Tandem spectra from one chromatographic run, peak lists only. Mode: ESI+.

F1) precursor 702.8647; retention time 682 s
TALL: 226.9503. MEDIUM: 158.9614, 184.0724, 294.9351. SHORT: 700.6262, 362.9324.

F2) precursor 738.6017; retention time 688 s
TALL: 670.6069, 671.6163. MEDIUM: 135.0006, 672.6242. SHORT: 158.9621, 226.9377, 672.5784, 315.0128, 151.0491, 176.0584, 673.6161, 294.9389, 270.9695.

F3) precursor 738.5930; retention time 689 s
TALL: 670.6095. MEDIUM: 671.6156, 672.6063, 670.4797. SHORT: 671.5222, 226.9526.

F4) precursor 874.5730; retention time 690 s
TALL: 158.9606, 226.9480. MEDIUM: 670.6085, 808.5934, 146.9820, 270.9802, 671.6134. SHORT: 672.5932, 749.5496, 810.5029, 396.9302, 625.5080, 749.4897, 871.6549.

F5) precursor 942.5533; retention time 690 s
TALL: 226.9509. MEDIUM: 158.9614, 670.6062, 294.9409, 671.6182. SHORT: 809.5852, 808.5959, 464.9092, 625.5137, 671.5736, 146.9729, 809.5348, 162.0212, 749.4688.

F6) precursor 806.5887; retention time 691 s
TALL: 670.6121, 671.6140. MEDIUM: 184.0728, 146.9797, 672.6281, 749.5089. SHORT: 625.5135, 226.9458, 750.5189, 672.5637, 670.4808, 625.4569, 621.4872, 804.5470.

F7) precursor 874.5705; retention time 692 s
TALL: 226.9498, 158.9626. MEDIUM: 670.6061, 146.9832, 808.6023, 671.6022, 749.5009, 270.9706, 625.5318, 808.5414. SHORT: 625.4973, 809.6036, 619.4619, 200.9480.

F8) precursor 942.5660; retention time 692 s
TALL: 226.9500, 158.9639. MEDIUM: 294.9305, 670.6185. SHORT: 671.5981, 749.5306, 146.9815, 808.5878, 135.0015, 809.5924, 270.9760, 160.0320, 671.4420, 625.5526.

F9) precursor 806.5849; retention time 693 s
TALL: 670.6140, 671.6146. MEDIUM: 146.9809, 184.0730, 749.4992, 672.6275, 670.4816, 625.5038, 226.9493, 620.4711. SHORT: 185.0748, 626.5164, 158.9563, 164.9940.

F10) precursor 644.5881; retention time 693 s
TALL: 644.5919. MEDIUM: 264.2693, 282.2696. SHORT: 270.9817, 642.6334, 158.9618, 269.9821, 252.2671, 511.3304, 642.5756, 312.1839, 641.5399, 106.9681, 187.9997.

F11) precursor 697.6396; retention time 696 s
TALL: 697.6380. MEDIUM: 311.2910, 135.0025. SHORT: 695.6352, 312.3001, 226.9532, 695.5754, 176.0666, 312.0172, 589.0099, 298.0239, 694.6122, 247.0227, 315.1263.

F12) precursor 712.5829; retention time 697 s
TALL: 644.5913, 645.5999. MEDIUM: 709.5916, 226.9534. SHORT: 644.3900, 134.9930, 709.6683, 176.0467, 645.3951, 647.5727, 646.4798, 712.5862, 416.9611, 270.9395.

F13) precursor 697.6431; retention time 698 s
TALL: 697.6418. MEDIUM: 695.6300. SHORT: 311.2832, 226.9558, 270.9692, 134.9992, 158.9681, 219.1009, 314.9998, 176.0648, 219.1813, 358.1418, 395.9642, 287.2418.

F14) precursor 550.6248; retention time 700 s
TALL: 550.6243. SHORT: 298.3491, 213.0145, 299.3418, 298.2724, 296.3242, 276.9216, 301.1358.

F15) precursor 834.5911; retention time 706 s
TALL: 226.9502. MEDIUM: 270.9795, 651.5211, 146.9801, 184.0745, 362.9259, 430.9101, 294.9388, 629.5238. SHORT: 135.0056, 158.9635, 176.0720, 697.6476, 775.5511.

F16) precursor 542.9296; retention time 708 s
TALL: 135.0014. MEDIUM: 270.9765, 200.9498. SHORT: 226.9473, 271.9700, 158.9561, 162.0485, 202.9883, 132.9875, 284.2876, 270.9445, 273.0916.

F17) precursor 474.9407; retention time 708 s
TALL: 135.0004. MEDIUM: 136.0073, 473.3181, 270.9799. SHORT: 199.0906, 472.3025, 204.0645, 132.9835, 134.0131, 271.9780, 272.0503, 472.2635, 200.9529, 274.0795.

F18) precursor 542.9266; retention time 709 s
TALL: 135.0018. MEDIUM: 270.9790, 134.9716, 158.9585, 134.0210. SHORT: 136.0077, 226.9526, 200.9509, 256.2616, 132.9869, 158.9333, 298.0258, 208.2100, 481.0673.

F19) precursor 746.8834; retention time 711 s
TALL: 270.9775, 135.0023. MEDIUM: 200.9558, 226.9454, 328.8026. SHORT: 184.0704, 158.9666, 679.5931, 211.0876, 195.0332, 271.9479, 124.9352, 336.9265, 341.1418.

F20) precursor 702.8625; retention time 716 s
TALL: 226.9498. MEDIUM: 158.9641, 184.0706. SHORT: 294.9362, 362.9246, 227.9548.

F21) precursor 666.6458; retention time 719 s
TALL: 311.2922. MEDIUM: 312.2944, 226.9492. SHORT: 158.9664, 278.2871.

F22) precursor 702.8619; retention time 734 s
TALL: 226.9500, 184.0716. MEDIUM: 158.9635. SHORT: 362.9223, 430.9141, 227.9556.

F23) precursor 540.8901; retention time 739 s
TALL: 200.9511. MEDIUM: 201.9498, 158.9626, 148.0059. SHORT: 266.8829, 104.1092, 226.9518, 502.2545, 526.3267, 353.8551, 200.9113, 413.2401, 505.2700, 335.2567.

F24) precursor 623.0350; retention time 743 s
TALL: 623.0302, 540.0023. MEDIUM: 477.9880, 558.0194, 475.9948, 393.9765, 351.9596, 415.9757, 331.9445, 455.9906, 413.9736, 541.0080, 329.9598. SHORT: 457.9853.

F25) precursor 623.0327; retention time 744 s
TALL: 623.0330, 540.0100. MEDIUM: 477.9867, 558.0208, 393.9690, 455.9836, 331.9502, 475.9948, 541.0056, 413.9773, 415.9663, 351.9582. SHORT: 457.9913, 289.9350.

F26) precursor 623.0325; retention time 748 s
TALL: 623.0334, 540.0071. MEDIUM: 477.9885, 558.0183, 475.9901, 393.9698, 455.9861, 415.9709, 413.9798, 541.0066, 331.9539. SHORT: 351.9617, 457.9815, 329.9582.

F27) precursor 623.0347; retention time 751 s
TALL: 623.0342, 540.0059. MEDIUM: 477.9891, 558.0174, 393.9712, 475.9903, 455.9833, 413.9770, 415.9773, 541.0088, 331.9509. SHORT: 351.9594, 457.9857, 289.9428.

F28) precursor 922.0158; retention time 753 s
TALL: 301.1407, 922.0177. MEDIUM: 302.1462. SHORT: 301.0667, 622.0317.

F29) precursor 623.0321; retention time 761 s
TALL: 540.0063, 623.0322. MEDIUM: 477.9887, 558.0185, 393.9703, 455.9851, 475.9936, 413.9782, 331.9541, 415.9720, 541.0110. SHORT: 289.9438, 351.9616, 457.9905.

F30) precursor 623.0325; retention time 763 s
TALL: 540.0065, 623.0308. MEDIUM: 477.9901, 558.0170, 475.9939, 393.9702, 455.9868, 413.9765, 415.9697, 331.9550, 541.0044, 351.9562. SHORT: 457.9834, 289.9413.

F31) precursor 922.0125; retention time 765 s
TALL: 922.0084, 301.1379. MEDIUM: 302.1425.

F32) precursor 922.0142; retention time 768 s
TALL: 922.0165, 301.1396. MEDIUM: 302.1405. SHORT: 644.0098, 790.0082.

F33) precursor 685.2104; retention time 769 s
TALL: 622.0322. MEDIUM: 359.0285, 239.0975, 623.0192, 360.0269, 225.0447, 358.9933. SHORT: 355.0692, 362.0312, 540.0170, 299.0557, 356.0662, 357.0410, 149.0433.

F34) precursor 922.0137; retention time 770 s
TALL: 922.0114, 301.1414. SHORT: 302.1402, 789.9771, 301.0742, 303.1386.

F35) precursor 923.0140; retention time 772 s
TALL: 301.1398. MEDIUM: 923.0169, 302.1392, 644.0097. SHORT: 645.0106.

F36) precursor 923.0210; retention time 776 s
TALL: 301.1412. MEDIUM: 923.0115, 302.1416. SHORT: 644.0052, 302.0914.

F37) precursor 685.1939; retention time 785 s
TALL: 622.0325. MEDIUM: 359.0241, 623.0262, 167.0500. SHORT: 355.0601, 540.0062, 621.9173, 429.0763, 239.0912, 558.0341, 149.0434, 299.0667, 226.0421, 478.0043.

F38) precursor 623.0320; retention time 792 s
TALL: 540.0063, 623.0333. MEDIUM: 477.9900, 558.0159, 475.9932, 393.9707, 455.9888, 413.9770, 541.0094, 415.9722, 331.9529. SHORT: 351.9587, 289.9427, 457.9846.

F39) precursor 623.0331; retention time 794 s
TALL: 540.0058, 623.0322. MEDIUM: 477.9872, 558.0158, 393.9704, 475.9918, 455.9891, 413.9768, 415.9745, 331.9544, 541.0069, 351.9597. SHORT: 289.9446, 457.9828.

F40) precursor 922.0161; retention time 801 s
TALL: 922.0129. MEDIUM: 301.1342. SHORT: 302.1428, 677.9798, 643.9982, 789.9791, 677.9462, 565.9561, 430.9154, 236.9411, 299.1260, 303.1426, 645.0270, 768.4555.

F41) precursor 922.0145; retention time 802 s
TALL: 922.0130. MEDIUM: 301.1395. SHORT: 302.1426, 790.0151, 177.0487, 644.0227, 623.0353, 247.0640, 127.9875, 775.0207, 340.8379.

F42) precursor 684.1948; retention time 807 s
TALL: 622.0278. MEDIUM: 359.0356, 239.0965. SHORT: 621.9365, 225.0380, 540.0009, 355.0616, 623.0217, 221.0865, 361.0349, 168.0582, 285.0033, 241.0833, 292.9739.

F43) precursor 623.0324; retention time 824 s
TALL: 540.0052, 623.0319. MEDIUM: 477.9896, 558.0164, 475.9936, 393.9702, 455.9859, 413.9755, 541.0103, 415.9739, 331.9525, 351.9605. SHORT: 289.9440, 457.9840.

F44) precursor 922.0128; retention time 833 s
TALL: 922.0182. MEDIUM: 301.1414. SHORT: 789.9846, 677.9797, 302.1414, 789.9166, 303.1548, 263.0347, 606.7149, 196.1140, 448.9679, 595.4570.

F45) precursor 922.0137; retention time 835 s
TALL: 922.0133. MEDIUM: 301.1400. SHORT: 302.1446, 789.9972, 644.0085, 677.9756, 303.1493, 542.7393.

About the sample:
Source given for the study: animalia
Instrument: maXis
Preparation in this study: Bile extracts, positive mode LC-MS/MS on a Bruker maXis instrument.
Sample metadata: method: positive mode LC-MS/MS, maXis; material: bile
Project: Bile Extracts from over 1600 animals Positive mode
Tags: Bile Acids, Animals, Bile Salts
